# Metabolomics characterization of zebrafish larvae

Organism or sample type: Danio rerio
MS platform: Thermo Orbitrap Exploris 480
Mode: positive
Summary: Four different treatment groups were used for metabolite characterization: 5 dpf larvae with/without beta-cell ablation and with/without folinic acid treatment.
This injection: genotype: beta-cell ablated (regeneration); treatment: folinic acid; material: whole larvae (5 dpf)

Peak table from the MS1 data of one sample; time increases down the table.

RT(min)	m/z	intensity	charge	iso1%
7.49	313.596	2.0e5	-	-
7.49	332.193	1.9e5	-	-
7.49	255.145	1.8e5	-	-
7.49	201.033	1.7e5	-	-
7.49	579.183	8.6e4	-	-
7.49	334.150	8.0e4	-	-
7.50	307.083	3.8e5	-	-
7.50	319.606	1.6e5	-	-
7.50	354.092	1.5e5	-	-
7.50	624.178	1.4e5	-	-
7.51	637.203	7.2e5	-	-
7.51	641.206	6.9e5	-	-
7.51	625.181	6.7e5	-	-
7.51	271.104	4.7e5	1	11
7.51	214.099	4.1e5	-	-
7.51	640.204	4.0e5	-	-
7.51	71.024	2.5e5	-	-
7.51	636.199	1.8e5	-	-
7.51	142.035	1.6e5	-	-
7.51	350.085	1.5e5	-	-
7.51	183.061	1.4e5	-	-
7.51	257.054	1.1e5	-	-
7.51	695.128	9.0e4	-	-
7.51	661.189	8.7e4	-	-
7.51	376.147	8.5e4	-	-
7.51	635.139	8.4e4	-	-
7.51	200.023	8.4e4	-	-
7.51	682.104	8.3e4	-	-
7.51	360.112	8.0e4	-	-
7.52	887.993	6.4e5	-	-
7.52	888.224	6.3e5	-	-
7.52	495.999	6.3e5	-	-
7.52	140.002	6.0e5	-	-
7.52	93.059	5.6e5	-	-
7.52	502.003	4.8e5	1	14
7.52	513.027	3.9e5	-	-
7.52	888.378	3.5e5	-	-
7.52	167.048	1.6e5	-	-
7.52	578.030	1.5e5	-	-
7.52	494.996	1.5e5	-	-
7.52	349.135	1.4e5	-	-
7.52	482.150	1.4e5	-	-
7.52	93.065	1.1e5	-	-
7.53	249.156	3.4e5	-	-
7.53	352.121	2.3e5	-	-
7.53	196.119	1.8e5	-	-
7.53	162.102	1.8e5	-	-
7.53	770.279	1.3e5	-	-
7.53	585.048	9.0e4	-	-
7.53	202.108	8.4e4	-	-
7.54	168.103	5.0e5	-	-
7.54	367.150	4.1e5	1	24
7.54	170.033	4.0e5	-	-
7.54	335.095	4.0e5	-	-
7.54	887.839	3.6e5	-	-
7.54	191.066	3.2e5	-	-
7.54	358.114	1.7e5	-	-
7.54	639.073	1.4e5	-	-
7.54	306.177	1.4e5	-	-
7.54	230.045	1.2e5	-	-
7.54	168.109	1.1e5	-	-
7.54	112.076	1.0e5	-	-
7.54	167.099	9.9e4	-	-
7.54	322.070	9.2e4	-	-
7.54	744.229	8.7e4	-	-
7.54	264.143	8.3e4	-	-
7.54	589.055	7.8e4	-	-
7.55	888.147	7.1e5	-	-
7.55	888.302	6.8e5	-	-
7.55	887.915	5.9e5	-	-
7.55	99.055	2.7e5	-	-
7.55	197.103	2.3e5	-	-
7.55	887.765	2.2e5	1	61
7.55	888.456	2.1e5	-	-
7.55	888.532	1.8e5	-	-
7.55	163.098	1.3e5	-	-
7.55	166.052	9.4e4	-	-
7.56	888.070	5.6e5	-	-
7.56	154.059	4.4e5	-	-
7.56	85.076	3.1e5	-	-
7.56	163.110	2.2e5	-	-
7.56	136.048	8.9e4	-	-
7.56	184.094	8.6e4	-	-
7.56	200.068	7.7e4	-	-
7.58	483.992	5.4e5	1	10
7.58	496.015	4.8e5	-	-
7.58	376.183	1.7e5	-	-
7.58	175.104	1.0e5	-	-
7.58	159.113	9.0e4	-	-
7.59	323.075	4.2e5	1	15
7.59	144.102	2.4e5	-	-
7.59	118.123	1.9e5	-	-
7.59	156.042	1.5e5	-	-
7.59	243.109	1.1e5	-	-
7.59	374.129	9.0e4	-	-
7.59	230.090	7.9e4	-	-
7.60	488.235	3.4e5	1	25
7.60	118.061	2.1e5	-	-
7.60	158.012	1.9e5	-	-
7.60	649.023	1.5e5	-	-
7.60	199.039	8.2e4	-	-
7.61	523.998	6.4e5	1	14
7.61	539.017	5.3e5	-	-
7.61	197.129	5.3e5	-	-
7.61	228.143	4.3e5	1	20
7.61	291.130	3.8e5	-	-
7.61	283.046	3.7e5	-	-
7.61	515.329	3.0e5	-	-
7.61	187.108	2.9e5	-	-
7.61	217.118	2.4e5	-	-
7.61	164.008	1.9e5	-	-
7.61	199.001	1.2e5	-	-
7.61	514.327	1.1e5	-	-
7.61	534.174	1.1e5	-	-
7.61	538.014	9.5e4	-	-
7.61	217.129	9.5e4	-	-
7.61	148.097	8.4e4	-	-
7.61	207.053	8.1e4	-	-
7.61	514.299	7.7e4	-	-
7.62	102.055	6.8e5	-	-
7.62	173.128	6.4e5	1	7
7.62	85.076	4.7e5	-	-
7.62	231.170	3.1e5	-	-
7.62	389.180	2.9e5	-	-
7.62	332.145	2.6e5	-	-
7.62	99.055	1.6e5	-	-
7.62	233.132	1.2e5	-	-
7.62	227.139	1.0e5	-	-
7.62	78.067	8.6e4	-	-
7.63	74.060	7.4e5	-	-
7.63	152.071	1.6e5	-	-
7.63	129.066	9.1e4	-	-
7.64	109.081	6.3e5	-	-
7.64	79.043	4.1e5	-	-
7.64	105.068	9.4e4	-	-
7.64	107.065	8.6e4	-	-
7.67	191.103	7.2e5	-	-
7.67	181.106	3.4e5	-	-
7.67	166.115	3.4e5	-	-
7.67	454.136	2.7e5	-	-
7.67	166.102	2.6e5	-	-
7.67	507.133	1.8e5	-	-
7.67	115.087	1.4e5	-	-
7.67	218.114	1.1e5	-	-
7.67	425.044	1.1e5	-	-
7.67	316.163	9.3e4	-	-
7.68	441.111	7.3e5	1	17
7.68	520.158	6.0e5	-	-
7.68	252.144	3.9e5	1	18
7.68	189.123	3.7e5	-	-
7.68	176.128	3.6e5	-	-
7.68	177.087	1.8e5	-	-
7.68	199.144	1.5e5	-	-
7.68	125.000	1.5e5	-	-
7.68	391.182	1.4e5	-	-
7.68	377.167	1.2e5	-	-
7.68	294.145	1.2e5	-	-
7.68	385.219	1.1e5	-	-
7.68	270.110	1.0e5	-	-
7.68	366.213	9.8e4	-	-
7.68	459.146	8.7e4	-	-
7.70	441.176	7.5e5	1	20
7.70	153.084	5.9e5	-	-
7.70	440.120	5.5e5	-	-
7.70	410.221	2.5e5	-	-
7.70	264.119	2.4e5	-	-
7.70	89.055	1.6e5	-	-
7.70	288.096	1.6e5	-	-
7.70	305.134	1.4e5	-	-
7.70	135.060	1.4e5	-	-
7.70	86.096	1.3e5	-	-
7.70	293.146	1.0e5	-	-
7.70	131.047	9.8e4	-	-
7.71	206.055	7.5e5	-	-
7.71	114.066	7.1e5	-	-
7.71	148.074	6.8e5	-	-
7.71	169.058	6.7e5	-	-
7.71	222.029	5.5e5	-	-
7.71	76.076	4.0e5	-	-
7.71	242.115	3.2e5	-	-
7.71	375.224	3.0e5	-	-
7.71	198.052	2.9e5	-	-
7.71	275.081	2.7e5	-	-
7.71	185.032	2.5e5	-	-
7.71	399.129	2.4e5	-	-
7.71	325.092	2.2e5	-	-
7.71	238.045	2.1e5	-	-
7.71	304.162	2.0e5	-	-
7.71	261.102	1.9e5	-	-
7.71	185.071	1.9e5	-	-
7.71	226.050	1.8e5	-	-
7.71	362.132	1.8e5	-	-
7.71	153.090	1.7e5	-	-
7.71	341.128	1.5e5	-	-
7.71	152.081	1.5e5	-	-
7.71	331.093	1.5e5	-	-
7.71	654.073	1.4e5	-	-
7.71	439.117	1.2e5	-	-
7.71	315.115	1.2e5	-	-
7.71	229.067	1.1e5	-	-
